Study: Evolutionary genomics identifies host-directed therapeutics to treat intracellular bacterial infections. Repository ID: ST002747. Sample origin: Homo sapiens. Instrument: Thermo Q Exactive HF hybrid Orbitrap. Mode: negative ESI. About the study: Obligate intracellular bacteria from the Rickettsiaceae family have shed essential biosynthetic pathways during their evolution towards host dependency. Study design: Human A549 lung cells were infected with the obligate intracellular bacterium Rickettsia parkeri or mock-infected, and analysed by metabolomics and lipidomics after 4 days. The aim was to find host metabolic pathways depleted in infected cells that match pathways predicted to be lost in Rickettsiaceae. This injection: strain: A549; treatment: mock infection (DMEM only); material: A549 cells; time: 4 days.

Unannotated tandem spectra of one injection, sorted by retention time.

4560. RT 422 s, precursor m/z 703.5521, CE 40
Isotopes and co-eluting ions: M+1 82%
59.0125; 999
255.2324; 195
256.2377; 183
301.7967; 136
295.0507; 118
450.6847; 114
78.9586; 114
86.0183; 108
310.1813; 105
354.3371; 105
117.9046; 98
408.9985; 97
365.0689; 92

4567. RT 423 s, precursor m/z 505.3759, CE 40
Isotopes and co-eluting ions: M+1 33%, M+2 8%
59.0126; 999
445.3545; 74
301.7697; 46
301.8104; 30
235.8219; 22
499.4098; 21
290.9058; 18
193.8439; 18
313.9933; 18
262.8969; 18
469.7746; 18
218.7851; 17

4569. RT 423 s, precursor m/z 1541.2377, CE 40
281.2487; 999
728.5612; 940
309.2799; 106
464.3112; 49
196.0377; 36
301.8119; 32
140.0108; 27
728.7122; 22
728.4118; 21
301.7689; 21
267.2698; 20
446.3038; 20
281.1971; 16
707.9339; 13

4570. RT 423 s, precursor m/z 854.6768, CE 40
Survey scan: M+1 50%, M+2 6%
78.9579; 999
797.6581; 674
168.0424; 235
74.9759; 78
133.8755; 76
301.8020; 74
345.7607; 74
416.0598; 71
120.0478; 69
204.8601; 67
107.9667; 66
141.0098; 61

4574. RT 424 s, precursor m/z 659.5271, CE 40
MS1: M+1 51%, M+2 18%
59.0126; 999
301.7999; 280
284.6880; 63
528.3160; 59
78.9223; 57
164.8542; 57

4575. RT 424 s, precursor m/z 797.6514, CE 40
78.9578; 999
797.6594; 276
333.2789; 213
334.2829; 203
168.0419; 138
283.2643; 112
284.2677; 70
140.0113; 31
301.7882; 21
279.2340; 17
96.9690; 14
144.9042; 13

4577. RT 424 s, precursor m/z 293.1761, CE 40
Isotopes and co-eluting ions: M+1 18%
221.1542; 999
236.1053; 632
220.1464; 448
193.1590; 426
293.1762; 359
192.1150; 229
136.0882; 198
249.1855; 118
71.0129; 76
96.9590; 63
177.0914; 59
205.1235; 43
282.2345; 35

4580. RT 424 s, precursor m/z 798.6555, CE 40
78.9578; 999
798.6576; 296
168.0423; 145
334.2850; 69
284.2682; 51
333.2802; 29
619.9941; 23
335.2898; 20
246.2383; 20
283.2643; 20
495.0539; 19
588.7305; 19
201.7702; 18
424.2298; 17

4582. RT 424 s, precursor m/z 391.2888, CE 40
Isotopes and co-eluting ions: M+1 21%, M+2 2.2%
59.0125; 999
301.7810; 103
273.8273; 25
358.2269; 24
141.9385; 24
191.1891; 22
54.0416; 21

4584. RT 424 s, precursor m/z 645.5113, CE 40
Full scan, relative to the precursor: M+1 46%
301.8079; 999
301.7660; 396
329.3606; 298
224.9505; 269
209.2184; 256
99.0350; 248

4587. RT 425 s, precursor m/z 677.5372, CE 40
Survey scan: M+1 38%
59.0126; 999
301.7781; 251
301.8191; 107
198.8900; 72
91.8745; 67
351.0733; 62
150.0091; 62

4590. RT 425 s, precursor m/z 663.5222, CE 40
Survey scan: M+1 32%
157.1678; 999
301.8111; 950
138.0226; 881
135.0010; 827

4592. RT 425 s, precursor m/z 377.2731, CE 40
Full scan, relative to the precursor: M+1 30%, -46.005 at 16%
301.8042; 999
85.1531; 526
62.2004; 502
79.1980; 495
67.1230; 461
52.6301; 450
88.2501; 443
62.2474; 424

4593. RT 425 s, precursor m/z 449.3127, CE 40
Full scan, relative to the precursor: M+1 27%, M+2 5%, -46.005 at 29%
301.7955; 999
263.3261; 217
171.0312; 189
271.0092; 189
71.9390; 186
60.9374; 180

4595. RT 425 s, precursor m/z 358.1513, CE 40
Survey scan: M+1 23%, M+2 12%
59.0126; 999
184.0431; 727
298.1298; 292
301.7763; 224
166.0323; 210
301.8124; 176
133.9833; 130
201.7780; 130
270.1088; 127
56.0260; 119
81.8913; 114
51.9516; 113
103.9647; 109

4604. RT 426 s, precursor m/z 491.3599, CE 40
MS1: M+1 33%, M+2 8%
301.8100; 999
301.7679; 568
410.8472; 350
488.5492; 338
51.0814; 336
146.9827; 315
307.8802; 310
104.9290; 306
286.2351; 286

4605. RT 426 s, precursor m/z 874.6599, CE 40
78.9578; 999
61.9870; 573
800.6598; 471
168.0418; 145
255.2338; 117
309.2808; 113
80.9624; 85
799.6663; 64
337.3123; 53
169.0470; 52
227.2018; 47
797.6520; 36
283.2627; 34
170.0480; 31

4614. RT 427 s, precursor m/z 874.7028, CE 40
78.9578; 999
61.9871; 523
800.6526; 376
309.2796; 186
168.0422; 176
255.2326; 165
301.7797; 107
80.9623; 95
337.3110; 89
283.2633; 68
799.6566; 56
227.2015; 45
797.6522; 35
170.0477; 30

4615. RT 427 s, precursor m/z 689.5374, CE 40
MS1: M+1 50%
301.7879; 999
87.7088; 631
68.5575; 552

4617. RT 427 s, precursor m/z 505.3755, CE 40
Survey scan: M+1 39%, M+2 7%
59.0125; 999
301.8089; 83
445.3530; 61
301.7672; 37
331.2699; 29
478.0645; 27
307.2837; 25
236.1434; 25
111.9279; 25

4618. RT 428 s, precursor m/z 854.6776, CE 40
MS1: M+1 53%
78.9578; 999
797.6550; 558
168.0427; 199
301.8000; 133
784.8464; 33
217.0826; 30

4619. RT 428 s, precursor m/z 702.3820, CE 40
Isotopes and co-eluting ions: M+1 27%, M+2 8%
395.3887; 999
105.9958; 248
301.7892; 168
702.3823; 91
334.6682; 57
475.9868; 53
63.9616; 52

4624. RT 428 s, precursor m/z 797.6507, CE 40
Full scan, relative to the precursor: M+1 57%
78.9578; 999
797.6560; 351
168.0421; 208
301.8065; 38
334.2859; 20
301.7634; 16
333.2794; 10
96.9684; 10

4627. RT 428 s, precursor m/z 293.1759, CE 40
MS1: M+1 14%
221.1544; 999
236.1053; 768
220.1466; 509
193.1593; 453
293.1764; 364
192.1151; 215
249.1848; 182
136.0881; 165
177.0908; 68
205.1232; 66
71.0126; 55
96.9591; 42
235.1323; 34
144.8612; 23

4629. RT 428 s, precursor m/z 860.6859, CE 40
78.9579; 999
800.6370; 732
309.2795; 430
255.2323; 400
337.3128; 266
301.7820; 197
168.0424; 170
283.2651; 147
301.8161; 107
80.9620; 82
286.0480; 62
68.9149; 57

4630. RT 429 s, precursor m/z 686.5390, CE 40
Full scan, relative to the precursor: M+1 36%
59.0125; 999
471.3338; 274
92.0598; 235
98.0483; 234
112.9818; 225
542.5015; 214
211.8180; 213
57.9856; 211

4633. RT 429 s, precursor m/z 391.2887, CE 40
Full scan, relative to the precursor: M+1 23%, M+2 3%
59.0125; 999
301.8088; 64
301.7651; 35
241.0236; 20
106.1115; 18
141.8146; 17

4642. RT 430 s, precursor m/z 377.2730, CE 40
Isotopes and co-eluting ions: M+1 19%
301.8110; 999
301.7696; 810
302.7386; 399
63.0272; 392

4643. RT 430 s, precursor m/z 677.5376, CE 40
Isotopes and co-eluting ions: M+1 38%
59.0125; 999
301.7896; 545
112.9845; 112
622.2153; 100
457.8017; 98
242.9555; 95

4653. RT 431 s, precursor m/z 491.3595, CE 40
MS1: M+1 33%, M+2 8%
301.7833; 999
131.8955; 340
107.0501; 328
98.0604; 300

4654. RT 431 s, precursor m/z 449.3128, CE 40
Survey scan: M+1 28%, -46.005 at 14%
301.8088; 999
244.7526; 337
204.9431; 321
257.3076; 306
241.1159; 306
100.0518; 262

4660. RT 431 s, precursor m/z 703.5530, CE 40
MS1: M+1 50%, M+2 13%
59.0125; 999
301.7800; 36
554.7904; 32
294.8354; 30
128.1597; 28

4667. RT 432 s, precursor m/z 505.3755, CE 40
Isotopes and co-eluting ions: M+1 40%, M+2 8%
59.0125; 999
445.3524; 75
301.8071; 62
301.7668; 46
221.1346; 24
119.0552; 20
62.0209; 20

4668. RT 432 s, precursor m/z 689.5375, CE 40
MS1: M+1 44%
301.8092; 999
301.7665; 406
130.2555; 325
55.7254; 306
107.0738; 271
149.3827; 253
136.6869; 241

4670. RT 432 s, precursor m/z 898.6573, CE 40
78.9578; 999
824.6719; 452
393.3745; 167
168.0423; 164
811.6328; 150
152.9946; 117
281.2486; 61
529.3618; 53
283.2642; 49
301.7870; 40
531.2799; 34
718.1550; 33

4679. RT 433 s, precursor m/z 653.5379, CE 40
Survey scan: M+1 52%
59.0125; 999
301.7830; 315
135.1459; 70
627.0803; 70
515.5724; 65

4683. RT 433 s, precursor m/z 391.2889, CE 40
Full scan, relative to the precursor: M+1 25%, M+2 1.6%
59.0125; 999
301.7864; 67
80.8246; 15
78.3460; 15
103.1949; 14
64.6974; 14
73.1632; 14
192.7824; 13
55.3077; 13

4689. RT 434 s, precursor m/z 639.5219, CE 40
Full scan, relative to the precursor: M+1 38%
301.7730; 999
223.4539; 514
119.0246; 475
107.4421; 457
581.4140; 451
66.4504; 421
65.5488; 412
71.4707; 379

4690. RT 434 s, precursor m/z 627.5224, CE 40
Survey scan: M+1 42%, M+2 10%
59.0126; 999
61.9873; 423
301.7820; 175
330.3613; 118
220.0197; 115
63.9737; 108
56.9016; 107

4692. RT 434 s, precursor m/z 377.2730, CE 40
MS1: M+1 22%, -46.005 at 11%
301.7731; 999
150.0838; 379
248.1738; 302
240.1791; 263

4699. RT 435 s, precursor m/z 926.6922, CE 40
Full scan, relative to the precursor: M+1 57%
852.6496; 999
253.2169; 735
281.2491; 553
363.3267; 440
391.3589; 387
301.8075; 306
78.9578; 243
301.7664; 215
127.0006; 189
672.2166; 147
112.9846; 106
366.3910; 104
490.1732; 104
144.0745; 99

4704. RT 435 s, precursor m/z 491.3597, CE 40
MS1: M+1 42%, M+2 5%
301.7873; 999
439.0704; 226
108.0137; 210
50.9120; 209

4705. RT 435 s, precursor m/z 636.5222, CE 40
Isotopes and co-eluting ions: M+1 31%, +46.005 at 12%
301.7986; 999
126.9746; 657
324.6132; 622
212.9307; 591
234.4194; 589
64.4279; 543
90.7538; 541
61.4131; 517

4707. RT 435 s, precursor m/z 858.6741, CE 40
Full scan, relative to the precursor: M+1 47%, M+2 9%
78.9579; 999
798.6543; 636
168.0424; 258
71.0127; 95
618.5792; 75
89.0235; 62
101.0234; 59
301.7767; 55
119.0341; 38
301.8181; 33
797.6577; 31
169.0464; 30
61.9872; 28
113.0234; 28

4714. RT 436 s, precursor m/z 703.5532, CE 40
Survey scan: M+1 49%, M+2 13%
59.0125; 999
301.7923; 16

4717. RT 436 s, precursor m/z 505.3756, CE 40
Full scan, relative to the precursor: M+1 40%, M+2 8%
59.0126; 999
301.8012; 77
445.3536; 71
431.9404; 22
457.7582; 19
207.0070; 19
315.9758; 19
346.1737; 19
346.1269; 18
277.2366; 18
359.2331; 17
53.9721; 16
209.8171; 16
58.0289; 16

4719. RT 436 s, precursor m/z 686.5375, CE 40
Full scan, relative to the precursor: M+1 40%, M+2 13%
301.8046; 999
536.0549; 366
211.1805; 357
124.8331; 352
602.0323; 345
59.0129; 312

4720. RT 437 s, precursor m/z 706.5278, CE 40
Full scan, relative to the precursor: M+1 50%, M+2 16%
61.9871; 999
59.0126; 103
660.5978; 88
301.7834; 50
430.9863; 41
157.9162; 39
181.0356; 39
495.8266; 39
601.0408; 37
73.0045; 35
498.3574; 33
111.8968; 31

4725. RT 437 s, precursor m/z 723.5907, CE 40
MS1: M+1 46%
61.9871; 999
59.0125; 18
301.7903; 16
437.6606; 14
139.1296; 14
372.6681; 13

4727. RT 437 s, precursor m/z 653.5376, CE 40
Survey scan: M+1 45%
59.0125; 999
301.7802; 21
217.8510; 12
109.1182; 12
110.9244; 12
116.9366; 11

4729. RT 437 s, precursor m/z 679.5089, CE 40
59.0125; 999
301.7894; 103
154.6201; 23
72.5397; 22
345.7050; 21
181.5141; 21
52.7210; 18
85.6129; 18

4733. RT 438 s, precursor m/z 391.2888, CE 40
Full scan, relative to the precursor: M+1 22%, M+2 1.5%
59.0125; 999
301.7926; 56
331.2712; 15
229.9020; 12
222.9566; 11

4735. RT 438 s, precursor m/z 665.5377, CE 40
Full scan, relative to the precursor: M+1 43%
301.7776; 999
576.0934; 679
300.2279; 618
227.8201; 554
122.0671; 550

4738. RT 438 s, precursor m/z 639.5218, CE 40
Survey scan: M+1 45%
301.8044; 999
339.2617; 251
217.1006; 240
555.8210; 239
155.9182; 225
101.9533; 210

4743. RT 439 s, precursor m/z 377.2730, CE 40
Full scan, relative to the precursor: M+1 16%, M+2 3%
301.7751; 999
114.2206; 388
64.1534; 378
59.0047; 368
126.7354; 365
304.9632; 364
113.2201; 356
70.4442; 354
95.4677; 332
100.1722; 329

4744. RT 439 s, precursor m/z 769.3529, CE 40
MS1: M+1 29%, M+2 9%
61.9870; 999
301.7791; 102
550.4424; 31
78.9579; 31
652.9060; 30
444.3826; 27
522.1660; 27
251.8718; 27
543.4685; 25
149.0150; 24

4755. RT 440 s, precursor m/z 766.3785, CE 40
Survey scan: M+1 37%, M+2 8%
59.0125; 999
605.4537; 40
104.8534; 33
424.1812; 33
399.8078; 32
261.8187; 31

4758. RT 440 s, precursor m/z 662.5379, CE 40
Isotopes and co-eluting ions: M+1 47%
301.7996; 999
104.0053; 244
50.0124; 186

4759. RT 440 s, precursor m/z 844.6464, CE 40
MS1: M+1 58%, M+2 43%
78.9579; 999
301.8036; 952
757.5768; 869
844.6375; 579
367.3574; 573
152.9952; 521
339.3283; 456
281.2493; 355
475.3214; 253
283.2656; 249
781.0148; 231
253.2187; 216
65.9361; 208

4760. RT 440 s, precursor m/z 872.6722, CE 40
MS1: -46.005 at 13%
61.9870; 999
78.9578; 295
367.3583; 92
798.6568; 83
785.6077; 73
152.9948; 60
168.0424; 43
281.2498; 36
503.3492; 25
395.3879; 20
826.6679; 15
96.9681; 15
812.6721; 13
417.2386; 11

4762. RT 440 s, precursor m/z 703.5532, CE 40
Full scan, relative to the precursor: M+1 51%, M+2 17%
59.0125; 999
301.8054; 42
301.7649; 25
83.0242; 16
571.6481; 14
309.9903; 12
75.9458; 11

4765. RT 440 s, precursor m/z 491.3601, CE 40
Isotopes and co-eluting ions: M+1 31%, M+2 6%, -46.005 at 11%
57.9488; 999
115.0964; 988
86.0162; 944
206.7777; 787

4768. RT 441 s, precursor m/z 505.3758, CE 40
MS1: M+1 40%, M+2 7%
59.0125; 999
445.3542; 97
301.7750; 69
298.0324; 30
80.9382; 29

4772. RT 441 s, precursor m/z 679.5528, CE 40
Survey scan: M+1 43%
59.0125; 999
619.5876; 46
301.8098; 29
301.7682; 17

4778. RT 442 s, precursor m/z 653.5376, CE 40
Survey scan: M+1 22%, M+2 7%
59.0126; 999
593.5761; 243
301.8072; 132
337.3320; 56
301.7664; 54
471.0633; 39
59.9684; 33

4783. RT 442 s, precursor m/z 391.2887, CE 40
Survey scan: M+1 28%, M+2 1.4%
59.0126; 999
301.7733; 20
301.8113; 19
331.2685; 16
311.9691; 11

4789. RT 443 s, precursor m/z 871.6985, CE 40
61.9871; 999
78.9579; 453
797.6551; 184
168.0423; 85
811.6730; 34
301.7833; 20

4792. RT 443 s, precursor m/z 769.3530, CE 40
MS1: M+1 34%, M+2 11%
61.9871; 999
301.8070; 23
266.9681; 17
99.8782; 16
283.7111; 16
153.8362; 14
106.9186; 14

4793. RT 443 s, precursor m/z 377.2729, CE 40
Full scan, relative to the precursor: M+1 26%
301.8031; 999
95.8392; 257
63.9793; 232
168.3041; 232
82.8728; 215

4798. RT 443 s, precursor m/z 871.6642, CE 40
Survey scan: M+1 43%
61.9871; 999
78.9579; 489
797.6552; 187
168.0422; 122
811.6738; 55
96.9684; 11

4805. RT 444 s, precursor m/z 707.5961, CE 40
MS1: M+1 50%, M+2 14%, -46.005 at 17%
61.9871; 999
59.0127; 14
112.9851; 13
301.7856; 11
88.0029; 10

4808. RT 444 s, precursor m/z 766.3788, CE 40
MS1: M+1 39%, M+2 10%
59.0125; 999
301.7788; 223
184.1419; 84
416.9073; 80
289.8225; 66
187.2233; 64
62.8859; 52

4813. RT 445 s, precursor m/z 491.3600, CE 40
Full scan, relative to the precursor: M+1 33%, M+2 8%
301.7744; 999
301.8141; 740
282.9466; 450
109.0392; 411
321.1310; 386

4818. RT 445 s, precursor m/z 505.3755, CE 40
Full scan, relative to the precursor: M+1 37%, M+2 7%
59.0125; 999
301.7786; 112
445.3535; 67
331.2649; 25
428.9013; 25
355.7017; 23
126.9146; 21

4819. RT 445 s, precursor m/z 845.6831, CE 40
61.9870; 999
78.9577; 763
785.6544; 338
168.0420; 201
301.7877; 69
152.9946; 19
322.3526; 14
464.7825; 13
421.3272; 13
363.8453; 12
122.9843; 12
90.0533; 12
64.0656; 12
59.0128; 11

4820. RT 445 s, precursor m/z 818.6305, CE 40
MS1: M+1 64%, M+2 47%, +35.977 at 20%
301.7984; 999
818.6428; 864
618.6672; 717
416.3607; 627

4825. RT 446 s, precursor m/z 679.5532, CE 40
59.0126; 999
619.5901; 118
301.7863; 54
50.9374; 52
60.0886; 44
64.0969; 43
121.0403; 42

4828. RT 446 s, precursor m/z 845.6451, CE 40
78.9577; 999
61.9871; 492
785.6536; 422
168.0419; 244
301.7968; 46
785.4901; 23
96.9684; 21
223.2167; 13
334.2753; 12
171.8721; 12
558.9663; 12
760.3074; 12
74.9198; 11
103.0423; 11

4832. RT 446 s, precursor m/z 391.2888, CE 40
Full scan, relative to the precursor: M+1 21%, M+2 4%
59.0125; 999
301.7926; 76
276.3813; 15
74.9707; 13
79.6375; 13
77.1866; 12
166.6016; 12

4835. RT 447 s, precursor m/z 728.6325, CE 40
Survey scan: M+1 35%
83.0239; 999
281.2492; 62
301.7910; 53
359.8054; 33
56.8891; 32
586.6378; 32

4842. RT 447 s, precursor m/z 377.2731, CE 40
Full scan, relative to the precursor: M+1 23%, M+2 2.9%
301.8076; 999
301.7712; 853
343.3937; 477
58.0255; 462
101.0070; 447
104.9075; 443

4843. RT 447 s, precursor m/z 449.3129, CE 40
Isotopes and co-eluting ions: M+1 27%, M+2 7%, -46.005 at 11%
301.7898; 999
243.8741; 249
238.9074; 229
259.1463; 223
66.9899; 208
128.9507; 193

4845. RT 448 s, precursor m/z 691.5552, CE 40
645.6055; 999
59.0126; 710
391.3769; 168
406.7423; 155
390.3745; 148
341.1146; 126
94.0140; 118
395.2151; 113
67.0316; 110

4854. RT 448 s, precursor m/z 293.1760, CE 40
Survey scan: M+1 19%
221.1543; 999
236.1053; 671
220.1467; 474
193.1593; 387
293.1763; 293
192.1151; 232
136.0882; 175
249.1858; 162
71.0127; 61
205.1229; 58
177.0914; 50
96.9588; 27
221.1794; 26
207.1398; 25

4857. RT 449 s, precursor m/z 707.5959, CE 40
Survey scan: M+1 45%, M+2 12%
61.9870; 999
301.7973; 18
59.0126; 11

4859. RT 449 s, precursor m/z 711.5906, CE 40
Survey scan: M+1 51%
61.9871; 999
301.7690; 42
301.8087; 41
341.4156; 23
482.0411; 21
66.8894; 19
61.0223; 19
299.3519; 19

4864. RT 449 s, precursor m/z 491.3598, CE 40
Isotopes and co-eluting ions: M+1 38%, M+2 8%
301.8001; 999
87.9564; 536
334.1071; 517
389.4357; 477
61.9002; 436
310.2943; 424
97.8961; 366

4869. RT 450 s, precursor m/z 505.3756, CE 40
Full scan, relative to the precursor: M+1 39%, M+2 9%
59.0125; 999
445.3547; 63
301.8072; 42
301.7707; 30
373.9036; 25
415.6860; 25
234.8134; 23
216.2332; 22
283.7967; 22
52.9628; 22

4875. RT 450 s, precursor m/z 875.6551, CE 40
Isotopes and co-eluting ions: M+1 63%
61.9871; 999
78.9578; 253
815.6549; 129
168.0429; 49
301.7863; 26
324.2773; 25
358.8986; 24
597.0081; 22
370.3691; 21
118.9958; 21
157.2003; 21
123.0725; 21

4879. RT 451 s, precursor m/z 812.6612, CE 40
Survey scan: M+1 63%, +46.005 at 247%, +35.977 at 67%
59.0125; 999
812.6657; 655
71.0126; 641
89.0231; 602
632.5989; 488
101.0233; 349
301.7968; 278
119.0339; 266
113.0235; 211
650.6108; 196
85.0286; 131
179.0554; 111
323.3336; 101
610.5943; 86

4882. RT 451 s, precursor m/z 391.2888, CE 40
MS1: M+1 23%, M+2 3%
59.0125; 999
301.7702; 36
301.8123; 27
